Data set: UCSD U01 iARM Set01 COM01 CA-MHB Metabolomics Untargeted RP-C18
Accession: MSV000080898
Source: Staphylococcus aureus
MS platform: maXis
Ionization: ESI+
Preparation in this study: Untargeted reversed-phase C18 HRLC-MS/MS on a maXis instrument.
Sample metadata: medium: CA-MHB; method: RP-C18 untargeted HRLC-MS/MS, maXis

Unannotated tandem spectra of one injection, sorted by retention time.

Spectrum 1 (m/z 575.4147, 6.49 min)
[572.0304, 5.3]  [575.4162, 100.0]

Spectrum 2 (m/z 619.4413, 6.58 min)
[289.9468, 5.5]  [329.9619, 3.8]  [331.9561, 6.5]  [351.9629, 6.7]  [353.9600, 4.9]  [393.9731, 16.9]  [395.9681, 3.7]  [413.9796, 11.3]  [415.9740, 13.9]  [455.9905, 14.5]  [457.9868, 5.8]  [475.9950, 17.9]  [477.9909, 35.4]  [494.0058, 3.0]  [540.0084, 100.0]  [541.0115, 8.9]  [558.0201, 33.5]  [619.4408, 6.9]

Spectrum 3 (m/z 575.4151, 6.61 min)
[573.3618, 4.7]  [575.4161, 100.0]

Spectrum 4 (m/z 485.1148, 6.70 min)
[227.0435, 20.9]  [485.1139, 100.0]

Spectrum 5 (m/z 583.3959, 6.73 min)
[311.2991, 4.2]  [368.3527, 9.7]  [558.0176, 11.7]  [583.3969, 100.0]

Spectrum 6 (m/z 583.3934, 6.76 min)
[102.0965, 2.3]  [117.0971, 4.2]  [175.1378, 2.6]  [311.2988, 3.5]  [368.3557, 10.1]  [369.3570, 4.6]  [476.0022, 2.5]  [558.0156, 9.3]  [583.3969, 100.0]

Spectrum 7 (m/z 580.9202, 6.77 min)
[123.1212, 36.9]  [311.2996, 39.7]  [368.3590, 100.0]  [369.3584, 39.4]

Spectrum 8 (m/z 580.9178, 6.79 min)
[311.3040, 61.7]  [368.3536, 100.0]  [369.3598, 40.8]

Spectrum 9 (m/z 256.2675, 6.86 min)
[88.0815, 11.3]  [95.0888, 5.9]  [102.0956, 9.6]  [115.9694, 8.0]  [116.1098, 7.8]  [144.1491, 4.6]  [228.8958, 5.5]  [256.2676, 100.0]

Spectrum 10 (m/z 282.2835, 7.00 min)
[69.0769, 46.4]  [81.0767, 39.3]  [83.0917, 100.0]  [93.0758, 43.0]  [95.0915, 61.7]  [97.0709, 50.0]  [97.1065, 57.1]  [100.0810, 61.3]  [107.0911, 50.6]  [109.1065, 34.8]  [111.0860, 34.3]  [114.0962, 39.5]  [121.1064, 52.0]  [135.1219, 58.7]  [149.1381, 43.6]  [240.2733, 37.7]  [247.2472, 39.1]  [282.2853, 49.8]

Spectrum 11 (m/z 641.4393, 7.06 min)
[117.0966, 2.4]  [283.2700, 2.3]  [641.4377, 100.0]

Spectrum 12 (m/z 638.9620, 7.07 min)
[81.0362, 62.1]  [117.0949, 100.0]  [175.1397, 77.4]  [233.1799, 66.9]

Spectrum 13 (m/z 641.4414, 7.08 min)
[117.0965, 4.0]  [175.1407, 1.6]  [233.1756, 3.1]  [389.2510, 2.1]  [505.3391, 1.5]  [641.4410, 100.0]

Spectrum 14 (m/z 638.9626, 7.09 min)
[117.0965, 81.9]  [175.1363, 100.0]  [176.1380, 32.4]  [186.1297, 37.4]  [233.1804, 35.8]  [283.2714, 36.2]

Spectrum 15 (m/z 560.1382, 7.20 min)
[223.0679, 9.8]  [224.0695, 15.4]  [225.0470, 11.1]  [226.0613, 5.9]  [227.0340, 4.6]  [281.0531, 4.2]  [285.0143, 4.0]  [286.0149, 6.8]  [287.0130, 14.5]  [299.0655, 4.4]  [300.0667, 7.6]  [301.0651, 11.1]  [302.0661, 10.3]  [355.0747, 4.0]  [357.0715, 9.2]  [358.0716, 11.8]  [359.0694, 6.7]  [560.1345, 100.0]

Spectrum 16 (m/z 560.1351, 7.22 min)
[224.0690, 8.8]  [225.0677, 14.7]  [226.0538, 7.7]  [285.0122, 7.9]  [286.0068, 7.4]  [300.0646, 7.9]  [357.0693, 17.2]  [358.0774, 28.5]  [560.1354, 100.0]

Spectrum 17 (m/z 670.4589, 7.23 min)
[117.0996, 1.4]  [175.1390, 3.2]  [215.1478, 1.8]  [233.1752, 2.7]  [667.4700, 2.1]  [667.8015, 1.3]  [668.4681, 1.8]  [670.4608, 100.0]

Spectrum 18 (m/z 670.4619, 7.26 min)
[117.0966, 4.8]  [175.1367, 3.3]  [233.1803, 2.0]  [291.2179, 1.1]  [621.4130, 1.0]  [667.4548, 1.8]  [667.7800, 1.5]  [668.1213, 0.9]  [670.4609, 100.0]

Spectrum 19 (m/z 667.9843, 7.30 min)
[117.0959, 81.9]  [175.1384, 100.0]  [233.1808, 50.0]  [234.1840, 22.5]  [255.1605, 25.7]  [355.0742, 20.5]  [389.2488, 21.5]  [622.0270, 31.3]

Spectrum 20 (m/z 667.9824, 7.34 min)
[117.0957, 95.5]  [175.1368, 100.0]  [299.0587, 69.7]  [505.3328, 52.9]  [622.0363, 62.0]

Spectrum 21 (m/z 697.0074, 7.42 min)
[81.0367, 19.7]  [115.0769, 23.8]  [117.0962, 84.1]  [175.1387, 100.0]  [186.1290, 35.4]  [215.1471, 20.7]  [233.1816, 68.3]  [291.2204, 26.5]  [313.2049, 16.6]  [447.2887, 18.6]  [505.3391, 17.8]  [679.4667, 25.3]

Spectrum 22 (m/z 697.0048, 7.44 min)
[115.0809, 13.0]  [117.0963, 100.0]  [175.1364, 88.1]  [186.1307, 26.1]  [233.1839, 48.6]  [313.2081, 12.7]  [331.2146, 13.0]  [389.2538, 29.8]  [429.2893, 13.9]

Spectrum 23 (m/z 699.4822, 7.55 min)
[698.4741, 51.8]  [698.9767, 33.5]  [699.4818, 100.0]

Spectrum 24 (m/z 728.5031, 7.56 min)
[117.0967, 7.9]  [175.1372, 3.5]  [186.1318, 2.7]  [233.1807, 2.9]  [685.4494, 3.8]  [728.5049, 100.0]

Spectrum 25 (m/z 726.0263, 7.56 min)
[117.0959, 85.9]  [175.1372, 100.0]  [233.1798, 61.4]  [685.4368, 46.5]

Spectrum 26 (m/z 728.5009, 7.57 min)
[81.0391, 1.1]  [117.0974, 6.6]  [175.1359, 3.3]  [186.1301, 2.0]  [233.1820, 1.5]  [291.2206, 1.1]  [505.3405, 1.3]  [603.4150, 1.1]  [728.5043, 100.0]

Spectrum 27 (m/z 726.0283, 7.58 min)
[87.0511, 16.3]  [117.0962, 100.0]  [175.1371, 80.0]  [186.1291, 34.0]  [233.1785, 66.2]  [291.2210, 19.1]  [313.2043, 25.7]  [685.4475, 28.5]

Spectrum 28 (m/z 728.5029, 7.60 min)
[117.0968, 5.5]  [118.0989, 0.6]  [175.1372, 4.6]  [186.1277, 1.8]  [215.1453, 0.9]  [233.1801, 3.1]  [244.1681, 0.8]  [291.2181, 0.9]  [313.2025, 0.9]  [389.2550, 0.6]  [429.2797, 0.6]  [505.3382, 0.9]  [679.4572, 0.6]  [686.4307, 0.6]  [728.5035, 100.0]

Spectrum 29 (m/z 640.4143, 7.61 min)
[87.0504, 9.7]  [283.2662, 5.4]  [617.4141, 5.0]  [617.9157, 6.4]  [640.4117, 100.0]

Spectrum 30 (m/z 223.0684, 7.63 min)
[73.0581, 5.8]  [169.0396, 18.6]  [191.0074, 38.7]  [192.0081, 5.9]  [207.0369, 33.2]  [208.0333, 5.4]  [209.0152, 100.0]  [210.0158, 15.3]  [211.0139, 8.6]

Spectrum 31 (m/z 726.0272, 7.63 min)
[117.0963, 100.0]  [157.1067, 14.2]  [175.1389, 64.8]  [176.1442, 12.5]  [186.1292, 25.4]  [215.1562, 13.1]  [233.1783, 46.4]  [234.1823, 13.0]  [291.2192, 21.0]  [313.2280, 10.0]  [331.2079, 12.6]  [389.2513, 14.9]  [429.2890, 13.1]  [447.2960, 14.1]  [505.3372, 11.5]  [545.3732, 14.0]  [679.4604, 11.9]  [685.4401, 18.5]

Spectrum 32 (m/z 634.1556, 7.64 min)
[223.0686, 20.2]  [224.0706, 14.4]  [225.0640, 22.6]  [286.0146, 11.9]  [287.0128, 10.8]  [299.0637, 10.6]  [300.0695, 10.7]  [301.0666, 17.9]  [302.0646, 14.3]  [355.0714, 19.8]  [356.0750, 29.6]  [357.0702, 42.7]  [358.0722, 36.8]  [359.0705, 22.0]  [362.0335, 11.7]  [373.1044, 10.5]  [374.1045, 8.0]  [634.1552, 100.0]

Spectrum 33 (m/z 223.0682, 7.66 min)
[73.0552, 15.5]  [116.9780, 18.7]  [155.9797, 10.1]  [169.0398, 14.0]  [191.0063, 26.5]  [207.0376, 64.4]  [209.0165, 100.0]  [211.0174, 11.3]

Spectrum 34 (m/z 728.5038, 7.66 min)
[117.0963, 4.0]  [175.1366, 2.5]  [186.1293, 1.6]  [215.1493, 1.1]  [233.1779, 2.5]  [291.2219, 1.0]  [389.2535, 1.1]  [390.2509, 0.8]  [447.2957, 1.2]  [505.3444, 0.8]  [621.4241, 1.4]  [728.5030, 100.0]

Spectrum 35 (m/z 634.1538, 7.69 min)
[91.0635, 19.4]  [223.0667, 21.0]  [225.0645, 42.5]  [285.0116, 22.8]  [286.0117, 16.0]  [287.0107, 28.0]  [299.0709, 15.3]  [300.0641, 29.0]  [301.0653, 26.8]  [355.0757, 20.8]  [356.0730, 31.0]  [357.0724, 64.4]  [358.0710, 57.4]  [359.0455, 18.8]  [359.0706, 23.7]  [360.0254, 15.3]  [361.0275, 24.9]  [634.1551, 100.0]

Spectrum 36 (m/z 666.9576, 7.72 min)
[87.0495, 100.0]  [117.0965, 25.3]  [136.0668, 14.4]  [203.1323, 20.2]  [622.0455, 16.7]  [646.4272, 27.3]  [646.9467, 18.8]  [663.4672, 16.2]

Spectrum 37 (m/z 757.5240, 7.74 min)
[117.0973, 8.7]  [175.1382, 3.8]  [186.1288, 3.0]  [215.1486, 2.7]  [233.1803, 3.2]  [284.8118, 1.2]  [291.2220, 2.8]  [545.3685, 1.5]  [713.3896, 1.3]  [757.5251, 100.0]

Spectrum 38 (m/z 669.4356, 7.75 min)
[87.0500, 9.5]  [622.0306, 4.8]  [646.4294, 3.3]  [667.8002, 4.1]  [669.4351, 100.0]

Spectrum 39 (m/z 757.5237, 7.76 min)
[117.0956, 4.1]  [157.1108, 1.0]  [175.1385, 4.4]  [186.1284, 2.6]  [215.1509, 0.9]  [233.1777, 2.2]  [291.2179, 1.6]  [389.2542, 1.2]  [447.2995, 1.1]  [519.2696, 1.0]  [737.4976, 0.8]  [757.5232, 100.0]

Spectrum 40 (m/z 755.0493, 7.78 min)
[117.0955, 100.0]  [157.1096, 27.6]  [175.1376, 81.1]  [186.1274, 30.8]  [215.1485, 22.6]  [233.1801, 48.3]  [291.2226, 21.8]  [313.2015, 14.8]  [371.2446, 21.6]  [389.2538, 17.8]  [390.2593, 13.6]  [429.2851, 11.5]  [505.3396, 16.0]  [621.4205, 11.3]  [710.3833, 21.4]  [711.3863, 60.1]  [712.3896, 40.4]  [713.3885, 12.8]

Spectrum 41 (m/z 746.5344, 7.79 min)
[81.0359, 10.0]  [101.1010, 7.4]  [117.0957, 100.0]  [119.0904, 8.7]  [157.1094, 8.3]  [175.1380, 69.7]  [186.1285, 16.8]  [215.1515, 8.1]  [233.1802, 29.9]  [255.1607, 12.8]  [313.2011, 15.8]  [331.2145, 8.6]  [389.2575, 13.0]  [429.2860, 8.1]  [447.2946, 10.0]  [709.3897, 38.0]  [710.3937, 15.3]  [737.5077, 8.0]

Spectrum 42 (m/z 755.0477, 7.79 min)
[99.0852, 11.7]  [117.0959, 86.6]  [157.1087, 11.9]  [157.1262, 12.8]  [175.1383, 100.0]  [176.1425, 14.4]  [186.1291, 35.4]  [215.1506, 23.1]  [233.1805, 40.2]  [255.1595, 12.2]  [291.2214, 26.4]  [313.2000, 14.9]  [371.2421, 17.6]  [389.2540, 16.2]  [487.3317, 12.3]  [710.3975, 20.7]  [711.3859, 55.7]  [712.4008, 16.8]

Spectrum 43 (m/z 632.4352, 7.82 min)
[157.1282, 4.9]  [223.0684, 9.2]  [224.0701, 7.5]  [225.0621, 8.8]  [226.0527, 3.2]  [285.0168, 8.1]  [286.0157, 5.0]  [299.0659, 9.4]  [300.0675, 6.0]  [301.0638, 3.3]  [302.0654, 2.9]  [355.0722, 12.5]  [356.0751, 13.0]  [357.0751, 9.2]  [358.0748, 3.0]  [360.0285, 2.9]  [373.0994, 2.9]  [632.4368, 100.0]

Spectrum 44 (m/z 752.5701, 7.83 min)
[117.0958, 38.9]  [157.1118, 10.2]  [175.1365, 28.8]  [186.1289, 18.4]  [233.1779, 16.4]  [331.2112, 9.9]  [387.2376, 7.7]  [389.2567, 7.7]  [429.2901, 7.7]  [545.3725, 7.6]  [709.3824, 100.0]  [710.3885, 60.9]  [711.3827, 56.9]  [712.3848, 27.2]  [713.3999, 7.7]  [737.5010, 7.1]  [749.5114, 7.5]  [750.8576, 10.3]

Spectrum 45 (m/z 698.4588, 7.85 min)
[87.0502, 6.9]  [190.9052, 1.8]  [203.1343, 3.0]  [299.0802, 1.7]  [675.4504, 4.2]  [675.9598, 3.1]  [698.4577, 100.0]

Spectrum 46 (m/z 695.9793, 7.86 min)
[87.0506, 100.0]  [117.0972, 19.8]  [203.1341, 25.3]  [319.2143, 14.2]  [417.2437, 15.8]  [675.4531, 26.1]  [693.4634, 13.4]

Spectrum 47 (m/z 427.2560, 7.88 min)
[164.9910, 20.7]  [179.0070, 27.5]  [180.9873, 17.1]  [195.0004, 43.7]  [196.9827, 19.7]  [197.0159, 72.5]  [198.0155, 15.3]  [198.9967, 48.9]  [210.9942, 27.6]  [213.0116, 75.0]  [214.9914, 45.8]  [229.0056, 49.9]  [233.0014, 29.3]  [247.0171, 28.1]  [247.0688, 23.5]  [265.0791, 43.6]  [281.0744, 26.4]  [427.2556, 100.0]

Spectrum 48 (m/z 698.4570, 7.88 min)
[87.0509, 8.2]  [299.0696, 2.9]  [355.0705, 2.7]  [359.0376, 2.8]  [675.4551, 7.4]  [676.4627, 2.8]  [698.4568, 100.0]

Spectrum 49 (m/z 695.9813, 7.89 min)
[87.0509, 100.0]  [675.4521, 47.5]

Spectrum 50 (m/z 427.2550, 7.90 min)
[164.9897, 26.2]  [179.0055, 38.5]  [180.9858, 25.6]  [195.0014, 53.3]  [196.9831, 20.3]  [197.0159, 80.8]  [198.0176, 20.5]  [198.9958, 58.8]  [210.9961, 23.2]  [213.0116, 84.0]  [214.9907, 49.1]  [217.0044, 23.4]  [229.0044, 85.4]  [247.0678, 20.1]  [265.0791, 46.2]  [279.0949, 21.4]  [281.0719, 36.3]  [427.2557, 100.0]

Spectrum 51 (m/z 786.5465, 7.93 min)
[81.0391, 1.6]  [117.0968, 6.5]  [157.1095, 1.4]  [175.1382, 6.6]  [186.1305, 2.5]  [233.1832, 2.7]  [244.1673, 1.5]  [313.2030, 1.2]  [447.2924, 1.2]  [737.5102, 1.7]  [783.8829, 2.1]  [786.5457, 100.0]

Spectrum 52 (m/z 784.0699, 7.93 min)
[117.0966, 78.6]  [175.1375, 100.0]  [186.1288, 28.3]  [215.1489, 21.9]  [233.1782, 71.0]  [291.2195, 13.4]  [313.1986, 16.4]  [371.2438, 14.3]  [389.2577, 24.0]  [429.2876, 13.6]  [447.2999, 17.8]

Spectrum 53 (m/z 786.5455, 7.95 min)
[81.0407, 0.7]  [99.0876, 1.0]  [117.0966, 4.9]  [157.1095, 1.4]  [175.1379, 4.6]  [186.1296, 2.1]  [215.1509, 1.2]  [233.1777, 2.6]  [234.1838, 0.6]  [273.1887, 1.0]  [291.2225, 1.7]  [313.2025, 1.2]  [389.2523, 1.0]  [429.2893, 1.0]  [447.2986, 0.9]  [603.4155, 1.1]  [784.7256, 0.8]  [786.5468, 100.0]

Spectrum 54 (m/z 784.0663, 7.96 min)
[117.0964, 85.1]  [157.1063, 19.9]  [175.1371, 100.0]  [176.1445, 9.2]  [186.1316, 29.0]  [233.1813, 41.2]  [244.1699, 9.2]  [255.1644, 11.3]  [291.2209, 22.8]  [331.2148, 10.8]  [389.2516, 15.4]  [430.2820, 11.8]  [737.5129, 8.8]  [739.5117, 8.9]

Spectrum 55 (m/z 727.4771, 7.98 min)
[87.0502, 14.3]  [200.1260, 3.6]  [203.1342, 4.5]  [685.4468, 1.9]  [704.4875, 2.5]  [725.5029, 2.2]  [727.4764, 100.0]

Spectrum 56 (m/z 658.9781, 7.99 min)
[99.0863, 70.8]  [157.1284, 100.0]  [175.1389, 53.8]  [371.2551, 51.5]  [640.4291, 46.2]

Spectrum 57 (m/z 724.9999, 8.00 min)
[87.0499, 100.0]  [175.1383, 18.1]  [200.1266, 40.7]  [203.1309, 43.5]  [233.1811, 19.3]  [261.1739, 16.4]  [475.2886, 17.9]  [591.3832, 15.8]  [704.9755, 27.2]  [721.4661, 18.3]

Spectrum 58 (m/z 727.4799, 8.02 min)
[87.0502, 7.9]  [99.0872, 2.6]  [203.1338, 3.2]  [704.9818, 3.2]  [727.4795, 100.0]

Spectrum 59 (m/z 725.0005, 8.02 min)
[87.0517, 100.0]  [203.1338, 55.1]  [704.9830, 48.5]

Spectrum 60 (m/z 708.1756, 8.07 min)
[223.0685, 25.4]  [224.0680, 21.1]  [225.0635, 19.7]  [287.0114, 17.2]  [299.0657, 24.5]  [300.0680, 24.9]  [301.0655, 29.0]  [355.0761, 25.3]  [356.0742, 35.7]  [357.0735, 75.1]  [358.0735, 44.8]  [359.0329, 17.9]  [359.0666, 25.1]  [361.0309, 28.0]  [362.0292, 19.6]  [372.1062, 17.0]  [373.1076, 24.3]  [708.1753, 100.0]
